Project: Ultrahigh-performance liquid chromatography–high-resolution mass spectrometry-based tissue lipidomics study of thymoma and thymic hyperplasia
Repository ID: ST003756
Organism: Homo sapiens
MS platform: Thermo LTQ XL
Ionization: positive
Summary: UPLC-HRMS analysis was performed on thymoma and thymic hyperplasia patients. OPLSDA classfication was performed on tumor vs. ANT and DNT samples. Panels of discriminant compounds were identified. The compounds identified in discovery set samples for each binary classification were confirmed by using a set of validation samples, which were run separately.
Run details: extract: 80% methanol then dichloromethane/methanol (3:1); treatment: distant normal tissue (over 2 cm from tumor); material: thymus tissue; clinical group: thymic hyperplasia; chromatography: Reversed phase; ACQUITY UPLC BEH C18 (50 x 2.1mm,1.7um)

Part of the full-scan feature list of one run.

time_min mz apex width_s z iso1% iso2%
4.22 447.382 4.0e4 7 - - -
4.22 893.755 5.2e3 7 1 60 -
4.22 464.407 2.6e3 12 1 34 -
4.26 758.218 3.3e3 227 - - -
4.26 466.532 2.9e3 8 - - -
4.26 794.584 2.1e3 9 - - -
4.28 145.169 6.3e4 19 - - -
4.32 504.438 9.6e3 7 1 26 -
4.32 522.449 2.2e3 8 - - -
4.34 819.591 3.5e3 17 - - -
4.34 492.402 2.3e3 21 1 42 -
4.36 359.370 4.7e3 14 - - -
4.36 198.657 2.2e3 18 - - -
4.38 117.138 3.2e4 41 - - -
4.38 146.173 4.0e3 6 - - -
4.38 427.355 3.1e3 11 - - -
4.40 802.592 1.2e4 8 1 38 12
4.40 196.766 4.2e3 6 - - -
4.40 794.607 2.5e3 19 - - -
4.42 198.652 3.2e3 32 - - -
4.42 144.138 2.8e3 13 - - -
4.45 528.532 1.5e4 7 1 24 -
4.45 818.587 6.6e3 17 - - -
4.45 128.127 3.4e3 9 - - -
4.45 676.547 3.0e3 11 1 45 -
4.45 429.230 2.7e3 9 - - -
4.45 794.596 2.6e3 30 - - -
4.45 140.126 2.3e3 9 - - -
4.45 618.090 2.1e3 9 - - -
4.47 145.169 6.5e4 11 - - -
4.47 800.576 8.5e3 11 1 70 -
4.47 196.762 6.4e3 10 - - -
4.47 198.649 3.6e3 10 - - -
4.47 513.478 2.7e3 6 - - -
4.47 965.763 2.2e3 9 - - -
4.49 512.537 4.7e3 7 - - -
4.49 273.493 3.9e3 36 - - -
4.49 512.439 2.8e3 7 - - -
4.49 512.573 2.5e3 8 - - -
4.55 580.454 5.1e3 8 1 34 -
